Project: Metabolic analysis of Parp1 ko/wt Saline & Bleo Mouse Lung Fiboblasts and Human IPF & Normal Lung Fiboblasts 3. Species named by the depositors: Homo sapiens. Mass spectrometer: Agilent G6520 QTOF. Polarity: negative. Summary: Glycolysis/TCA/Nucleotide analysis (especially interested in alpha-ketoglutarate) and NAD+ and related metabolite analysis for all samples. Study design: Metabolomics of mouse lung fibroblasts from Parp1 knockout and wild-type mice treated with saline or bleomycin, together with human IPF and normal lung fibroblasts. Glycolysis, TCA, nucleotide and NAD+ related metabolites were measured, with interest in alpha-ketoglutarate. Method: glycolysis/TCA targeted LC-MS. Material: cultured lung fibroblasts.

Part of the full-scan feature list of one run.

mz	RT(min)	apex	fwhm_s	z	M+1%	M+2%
134.970	15.32	4.9e2	26	-	-	-
248.042	15.33	8.4e2	21	-	-	-
366.885	15.33	6.2e2	22	-	-	-
981.686	15.33	5.2e2	10	-	-	-
489.282	15.33	4.8e2	40	-	-	-
134.895	15.35	1.1e3	21	-	-	-
339.031	15.35	8.1e2	30	-	-	-
152.936	15.35	6.9e2	17	-	-	-
235.178	15.35	6.0e2	8	-	-	-
290.906	15.37	5.6e2	16	-	-	-
310.904	15.38	6.3e2	10	-	-	-
201.027	15.38	5.6e2	20	-	-	-
269.249	15.38	4.7e2	10	-	-	-
325.019	15.40	1.1e3	29	-	-	-
284.266	15.40	9.0e2	125	-	-	-
982.404	15.40	6.1e2	12	-	-	-
194.906	15.42	6.4e2	18	-	-	-
325.015	15.45	1.1e3	13	-	-	-
984.159	15.45	4.7e2	7	-	-	-
327.011	15.46	6.8e2	17	-	-	-
728.991	15.46	5.0e2	23	-	-	-
176.981	15.48	7.6e2	19	-	-	-
581.959	15.48	6.7e2	8	-	-	-
709.939	15.48	6.0e2	72	-	-	-
989.015	15.48	5.0e2	11	-	-	-
143.107	15.50	1.1e3	176	-	-	-
235.181	15.50	5.4e2	9	-	-	-
285.099	15.51	6.8e2	24	-	-	-
470.253	15.51	6.0e2	97	-	-	-
174.954	15.53	1.1e3	9	-	-	-
693.971	15.55	5.3e2	74	-	-	-
336.894	15.56	6.9e2	15	-	-	-
487.286	15.58	9.1e2	41	-	-	-
312.902	15.58	7.6e2	11	-	-	-
330.920	15.58	5.7e2	20	-	-	-
208.069	15.58	4.9e2	32	-	-	-
261.056	15.60	1.1e3	19	-	-	-
171.138	15.61	1.1e3	19	-	-	-
978.973	15.61	7.2e2	21	-	-	-
1007.989	15.61	6.2e2	56	-	-	-
248.041	15.61	5.8e2	17	-	-	-
884.005	15.61	5.3e2	31	-	-	-
488.284	15.61	5.2e2	21	-	-	-
345.087	15.61	4.8e2	12	-	-	-
171.103	15.63	8.9e2	15	-	-	-
116.964	15.63	8.1e2	7	-	-	-
241.213	15.63	7.3e2	8	-	-	-
134.894	15.65	8.7e2	20	-	-	-
173.956	15.65	7.3e2	53	-	-	-
227.200	15.65	7.2e2	72	-	-	-
174.989	15.65	5.7e2	13	-	-	-
268.901	15.68	7.2e2	25	-	-	-
195.809	15.68	5.6e2	20	-	-	-
433.291	15.68	5.2e2	17	-	-	-
121.031	15.70	7.5e2	36	-	-	-
235.178	15.70	7.2e2	21	-	-	-
339.028	15.71	6.9e2	14	-	-	-
366.882	15.71	5.9e2	11	-	-	-
327.016	15.71	5.3e2	26	-	-	-
513.293	15.71	5.2e2	12	-	-	-
176.982	15.73	7.0e2	31	-	-	-
940.001	15.73	5.2e2	79	-	-	-
357.929	15.73	4.7e2	9	-	-	-
1008.003	15.75	6.8e2	12	-	-	-
197.808	15.75	6.5e2	32	-	-	-
159.843	15.75	5.8e2	22	-	-	-
116.968	15.76	8.9e2	29	-	-	-
274.048	15.76	6.6e2	10	-	-	-
214.911	15.76	6.3e2	31	-	-	-
757.977	15.78	4.8e2	7	-	-	-
160.841	15.80	4.8e2	32	-	-	-
176.046	15.81	7.4e2	6	-	-	-
281.249	15.81	7.1e2	15	-	-	-
161.841	15.81	5.0e2	40	-	-	-
345.088	15.81	4.6e2	17	-	-	-
261.059	15.83	9.9e2	24	-	-	-
292.893	15.83	8.9e2	14	-	-	-
223.021	15.83	5.3e2	12	-	-	-
115.041	15.83	4.8e2	11	-	-	-
336.900	15.85	8.2e2	14	-	-	-
130.087	15.86	6.0e2	33	-	-	-
1007.987	15.86	5.6e2	12	-	-	-
327.013	15.86	4.6e2	8	-	-	-
325.017	15.88	1.0e3	30	-	-	-
366.887	15.88	7.4e2	23	-	-	-
249.971	15.88	5.0e2	8	-	-	-
285.095	15.90	4.9e2	9	-	-	-
134.893	15.91	1.0e3	18	-	-	-
116.964	15.91	6.2e2	10	-	-	-
290.906	15.91	6.0e2	22	-	-	-
177.037	15.91	5.2e2	14	-	-	-
314.908	15.93	7.0e2	14	-	-	-
116.970	15.93	7.0e2	11	-	-	-
171.104	15.95	5.7e2	6	-	-	-
728.992	15.95	4.6e2	23	-	-	-
310.901	15.96	1.1e3	94	-	-	-
274.050	15.96	6.6e2	14	-	-	-
330.918	15.98	7.4e2	16	-	-	-
211.929	15.98	5.8e2	37	-	-	-
709.942	15.98	5.8e2	47	-	-	-
1176.233	16.00	8.8e2	246	-	-	-
171.137	16.00	8.5e2	38	-	-	-
214.915	16.00	5.5e2	13	-	-	-
197.805	16.01	6.3e2	12	-	-	-
171.101	16.06	9.9e2	48	-	-	-
174.985	16.06	7.4e2	10	-	-	-
196.903	16.06	5.6e2	17	-	-	-
487.286	16.08	9.2e2	91	-	-	-
281.247	16.08	6.5e2	32	-	-	-
197.807	16.09	6.1e2	34	-	-	-
1007.984	16.11	6.2e2	9	-	-	-
312.904	16.13	1.2e3	15	-	-	-
116.969	16.13	7.4e2	11	-	-	-
366.883	16.13	6.4e2	6	-	-	-
132.995	16.13	4.9e2	43	-	-	-
909.057	16.13	4.7e2	30	-	-	-
208.071	16.13	4.6e2	13	-	-	-
176.044	16.14	6.7e2	17	-	-	-
268.901	16.14	6.6e2	12	-	-	-
882.017	16.14	5.8e2	41	-	-	-
327.014	16.14	5.2e2	13	-	-	-
339.031	16.14	5.1e2	21	-	-	-
261.056	16.16	7.8e2	4	-	-	-
330.916	16.16	6.1e2	8	-	-	-
884.006	16.16	4.7e2	13	-	-	-
241.217	16.18	6.1e2	35	-	-	-
209.064	16.18	5.5e2	24	-	-	-
489.287	16.18	5.2e2	15	-	-	-
136.935	16.19	1.0e3	88	-	-	-
212.928	16.19	5.4e2	12	-	-	-
174.954	16.21	1.1e3	9	-	-	-
581.958	16.24	6.5e2	38	-	-	-
250.981	16.24	5.0e2	21	-	-	-
366.887	16.26	6.4e2	8	-	-	-
248.043	16.26	5.8e2	21	-	-	-
1005.969	16.28	1.1e3	224	-	-	-
261.059	16.28	1.0e3	13	-	-	-
285.101	16.29	7.0e2	39	-	-	-
208.071	16.29	5.2e2	6	-	-	-
235.182	16.29	4.9e2	11	-	-	-
285.096	16.31	7.9e2	7	-	-	-
142.020	16.31	4.9e2	6	-	-	-
121.030	16.34	8.3e2	23	-	-	-
116.967	16.34	8.2e2	19	-	-	-
299.008	16.34	6.5e2	17	-	-	-
396.862	16.34	6.4e2	17	-	-	-
129.092	16.38	8.6e2	15	-	-	-
1007.996	16.38	7.0e2	55	-	-	-
366.884	16.39	8.3e2	42	-	-	-
299.002	16.39	5.8e2	8	-	-	-
130.088	16.39	4.8e2	16	-	-	-
325.014	16.43	8.6e2	7	-	-	-
693.970	16.43	5.9e2	55	-	-	-
541.052	16.43	5.3e2	8	-	-	-
214.914	16.44	5.5e2	12	-	-	-
235.178	16.48	6.2e2	26	-	-	-
136.890	16.48	5.3e2	17	-	-	-
161.841	16.49	5.7e2	15	-	-	-
327.015	16.49	4.8e2	9	-	-	-
176.982	16.53	7.4e2	20	-	-	-
208.071	16.53	6.9e2	19	-	-	-
257.817	16.53	5.7e2	13	-	-	-
174.990	16.54	6.8e2	16	-	-	-
193.101	16.56	8.0e2	11	-	-	-
996.278	16.56	7.4e2	7	-	-	-
173.956	16.56	7.3e2	7	-	-	-
285.098	16.58	8.4e2	29	-	-	-
1005.977	16.58	7.5e2	4	1	30	-
152.935	16.58	5.8e2	19	-	-	-
292.890	16.59	1.1e3	21	-	-	-
176.044	16.61	7.6e2	32	-	-	-
214.915	16.63	5.7e2	17	-	-	-
176.046	16.64	8.4e2	35	-	-	-
196.901	16.64	5.7e2	12	-	-	-
857.967	16.66	1.0e3	10	-	-	-
152.937	16.66	6.3e2	42	-	-	-
272.884	16.67	7.2e2	40	-	-	-
325.013	16.69	6.7e2	6	-	-	-
177.038	16.69	5.9e2	15	-	-	-
332.917	16.69	5.9e2	26	-	-	-
195.812	16.69	5.4e2	12	-	-	-
209.934	16.71	1.1e3	58	-	-	-
174.954	16.71	8.7e2	29	-	-	-
330.919	16.71	8.0e2	58	-	-	-
196.905	16.71	5.1e2	16	-	-	-
257.924	16.77	5.5e2	20	-	-	-
314.904	16.77	5.3e2	21	-	-	-
211.929	16.79	5.9e2	17	-	-	-
257.817	16.79	5.6e2	18	-	-	-
292.888	16.81	1.1e3	11	-	-	-
259.021	16.81	5.2e2	10	-	-	-
728.994	16.81	5.0e2	66	-	-	-
209.933	16.82	9.8e2	20	-	-	-
116.967	16.84	8.8e2	13	-	-	-
129.091	16.84	7.3e2	19	-	-	-
255.822	16.84	4.7e2	16	-	-	-
199.170	16.84	4.7e2	13	-	-	-
176.984	16.86	7.0e2	6	-	-	-
227.199	16.86	6.9e2	12	-	-	-
329.026	16.86	6.0e2	8	-	-	-
159.844	16.86	5.4e2	8	-	-	-
196.901	16.87	5.5e2	11	-	-	-
171.101	16.89	7.6e2	55	-	-	-
325.016	16.91	5.0e2	8	-	-	-
489.280	16.91	4.9e2	10	-	-	-
174.957	16.92	1.0e3	5	-	-	-
261.061	16.92	6.6e2	12	-	-	-
130.086	16.94	5.2e2	15	-	-	-
193.054	16.96	9.3e2	19	-	-	-
281.249	16.96	5.9e2	10	-	-	-
205.035	16.96	5.8e2	10	-	-	-
180.995	16.97	6.3e2	10	-	-	-
168.988	16.99	7.3e2	13	-	-	-
111.007	16.99	6.3e2	10	-	-	-
693.973	16.99	5.6e2	9	-	-	-
243.066	16.99	5.4e2	4	-	-	-
187.096	17.01	9.4e2	18	-	-	-
171.136	17.01	8.4e2	26	-	-	-
177.043	17.01	6.0e2	17	-	-	-
111.010	17.02	7.4e2	9	-	-	-
177.039	17.04	7.7e2	14	-	-	-
284.269	17.06	8.4e2	25	-	-	-
176.981	17.07	8.2e2	23	-	-	-
238.986	17.07	6.3e2	11	-	-	-
192.963	17.09	6.2e2	9	-	-	-
299.001	17.09	4.9e2	14	-	-	-
99.008	17.11	1.1e3	15	-	-	-
594.060	17.11	4.9e2	10	-	-	-
1063.025	17.12	5.4e2	11	-	-	-
287.053	17.14	8.2e2	16	-	-	-
1038.014	17.14	6.2e2	22	-	-	-
190.973	17.16	9.4e2	10	-	-	-
237.988	17.16	8.4e2	17	-	-	-
193.049	17.16	6.9e2	19	-	-	-
227.201	17.16	6.6e2	33	-	-	-
116.071	17.16	4.9e2	21	-	-	-
540.053	17.17	8.4e2	15	-	-	-
315.965	17.17	7.9e2	23	-	-	-
199.168	17.19	5.8e2	11	-	-	-
353.068	17.21	6.3e2	14	-	-	-
464.947	17.21	6.0e2	10	-	-	-
72.992	17.21	4.8e2	8	-	-	-
288.968	17.22	1.1e3	13	-	-	-
198.954	17.22	7.5e2	16	-	-	-
364.035	17.22	6.2e2	8	-	-	-
585.078	17.24	7.9e2	9	-	-	-
116.965	17.24	6.8e2	9	-	-	-
129.020	17.24	6.1e2	12	-	-	-
794.060	17.25	5.8e2	6	-	-	-
392.943	17.27	1.0e3	13	-	-	-
192.989	17.27	8.1e2	7	-	-	-
74.028	17.27	5.4e2	6	-	-	-
709.941	17.27	4.9e2	38	-	-	-
115.075	17.29	1.2e3	40	-	-	-
370.020	17.29	1.1e3	8	-	-	-
447.996	17.29	7.2e2	7	-	-	-
179.019	17.29	7.1e2	8	-	-	-
718.120	17.29	6.5e2	11	-	-	-
1005.969	17.30	1.0e3	222	-	-	-
403.026	17.30	9.2e2	11	-	-	-
1008.003	17.30	7.2e2	9	-	-	-
367.084	17.30	7.0e2	21	-	-	-
409.039	17.30	6.0e2	9	-	-	-
136.933	17.32	6.5e2	11	-	-	-
482.972	17.34	1.2e3	12	-	-	-
393.036	17.34	1.2e3	8	-	-	-
264.040	17.34	1.1e3	16	-	-	-
497.042	17.34	9.6e2	8	-	-	-
193.045	17.34	6.4e2	7	-	-	-
389.963	17.34	4.9e2	9	-	-	-
445.021	17.35	1.2e3	11	-	-	-
401.027	17.35	8.8e2	10	-	-	-
323.000	17.35	8.5e2	19	-	-	-
160.961	17.35	6.6e2	24	-	-	-
309.990	17.35	6.1e2	8	-	-	-
700.123	17.35	5.8e2	18	-	-	-
577.063	17.35	5.5e2	10	-	-	-
299.008	17.35	4.8e2	7	-	-	-
521.050	17.37	9.7e2	10	-	-	-
393.045	17.37	9.3e2	9	-	-	-
327.980	17.37	8.9e2	18	-	-	-
1036.144	17.37	8.1e2	16	1	56	-
258.923	17.37	6.6e2	12	-	-	-
771.052	17.37	6.2e2	11	-	-	-
497.053	17.37	6.0e2	12	-	-	-
163.022	17.37	5.0e2	14	-	-	-
547.051	17.39	5.7e2	19	-	-	-
522.992	17.39	5.4e2	5	-	-	-
241.217	17.40	7.4e2	47	-	-	-
601.046	17.40	7.0e2	5	-	-	-
281.247	17.40	6.7e2	46	-	-	-
801.060	17.40	6.2e2	14	-	-	-
344.981	17.40	5.1e2	8	-	-	-
103.003	17.42	1.0e3	16	-	-	-
176.045	17.42	7.0e2	32	-	-	-
193.049	17.42	6.8e2	9	-	-	-
404.956	17.42	5.5e2	7	-	-	-
479.007	17.42	5.1e2	13	-	-	-
336.998	17.44	1.1e3	19	-	-	-
682.127	17.44	8.5e2	14	-	-	-
235.180	17.44	6.1e2	31	-	-	-
427.068	17.44	5.3e2	13	-	-	-
487.287	17.44	5.0e2	13	-	-	-
267.038	17.45	7.8e2	6	-	-	-
408.984	17.45	7.8e2	12	-	-	-
639.002	17.45	5.9e2	12	-	-	-
1044.171	17.45	5.5e2	11	-	-	-
322.997	17.45	4.9e2	7	-	-	-
387.996	17.47	1.1e3	11	-	-	-
173.954	17.47	8.1e2	15	-	-	-
134.044	17.47	7.6e2	9	-	-	-
831.070	17.47	6.8e2	13	-	-	-
299.003	17.47	5.5e2	19	-	-	-
1088.140	17.47	5.2e2	20	-	-	-
118.941	17.47	5.0e2	16	-	-	-
939.997	17.47	4.7e2	32	-	-	-
378.974	17.49	1.2e3	16	-	-	-
680.106	17.49	7.9e2	27	-	-	-
208.015	17.49	6.6e2	3	-	-	-
401.028	17.49	5.9e2	6	-	-	-
317.983	17.49	5.0e2	10	-	-	-
171.138	17.50	1.0e3	35	-	-	-
163.025	17.50	9.6e2	26	-	-	-
1007.991	17.50	7.3e2	12	-	-	-
256.092	17.50	6.9e2	16	-	-	-
720.104	17.50	6.1e2	18	-	-	-
989.018	17.50	4.6e2	8	-	-	-
296.971	17.50	4.6e2	14	-	-	-
367.007	17.52	9.5e2	26	-	-	-
446.968	17.52	4.7e2	8	-	-	-
1067.161	17.54	9.0e2	15	-	-	-
287.951	17.54	7.9e2	13	-	-	-
353.069	17.54	5.8e2	14	-	-	-
237.989	17.54	5.1e2	15	-	-	-
446.961	17.54	4.8e2	11	-	-	-
728.998	17.55	5.2e2	21	-	-	-
954.154	17.55	5.0e2	8	-	-	-
136.936	17.57	8.5e2	16	-	-	-
289.952	17.57	8.2e2	16	-	-	-
192.957	17.57	6.0e2	17	-	-	-
174.987	17.57	5.8e2	7	-	-	-
152.933	17.57	5.5e2	19	-	-	-
946.125	17.59	1.0e3	12	1	48	-
976.134	17.59	6.5e2	8	-	-	-
290.957	17.59	6.2e2	10	-	-	-
267.035	17.59	4.9e2	16	-	-	-
792.131	17.59	4.8e2	22	-	-	-
119.135	17.60	1.1e3	45	-	-	-
581.955	17.60	9.2e2	150	-	-	-
270.949	17.60	7.8e2	6	-	-	-
254.913	17.60	7.1e2	11	-	-	-
668.121	17.60	6.2e2	10	-	-	-
757.979	17.60	5.0e2	53	-	-	-
822.104	17.62	6.2e2	21	-	-	-
702.069	17.62	5.2e2	5	-	-	-
366.926	17.64	7.9e2	18	-	-	-
665.416	17.64	4.8e2	8	-	-	-
978.977	17.65	8.4e2	145	-	-	-
171.101	17.65	8.3e2	52	-	-	-
768.086	17.65	5.6e2	12	-	-	-
336.995	17.67	6.3e2	6	-	-	-
800.143	17.67	5.7e2	17	-	-	-
693.969	17.67	5.3e2	54	-	-	-
161.009	17.69	9.8e2	15	-	-	-
392.943	17.69	8.8e2	20	-	-	-
606.076	17.69	6.8e2	9	-	-	-
453.084	17.69	5.2e2	9	-	-	-
367.083	17.69	4.8e2	14	-	-	-
193.053	17.70	6.5e2	30	-	-	-
864.090	17.70	5.2e2	22	-	-	-
199.168	17.70	5.1e2	15	-	-	-
200.985	17.72	7.8e2	12	-	-	-
176.044	17.72	7.6e2	27	-	-	-
306.987	17.72	6.8e2	13	-	-	-
744.051	17.72	6.1e2	10	-	-	-
709.938	17.72	5.5e2	33	-	-	-
989.013	17.72	5.4e2	7	-	-	-
368.031	17.72	5.0e2	13	-	-	-
404.015	17.74	9.1e2	8	-	-	-
424.030	17.75	7.4e2	13	-	-	-
540.051	17.75	7.2e2	41	-	-	-
152.938	17.75	5.7e2	16	-	-	-
313.969	17.77	9.4e2	22	-	-	-
414.976	17.77	7.6e2	17	-	-	-
306.994	17.77	6.3e2	7	-	-	-
171.134	17.77	6.0e2	11	-	-	-
796.015	17.77	4.7e2	11	-	-	-
983.998	17.79	1.0e3	13	-	-	-
404.009	17.79	6.3e2	13	-	-	-
208.068	17.79	5.0e2	10	-	-	-
285.100	17.80	9.5e2	40	-	-	-
502.009	17.80	8.0e2	9	-	-	-
884.008	17.80	4.8e2	25	-	-	-
249.035	17.82	1.1e3	6	-	-	-
134.893	17.82	7.2e2	17	-	-	-
487.287	17.84	7.3e2	28	-	-	-
235.994	17.84	7.2e2	19	-	-	-
299.002	17.84	5.6e2	6	-	-	-
462.942	17.85	7.5e2	31	-	-	-
290.035	17.87	6.0e2	27	-	-	-
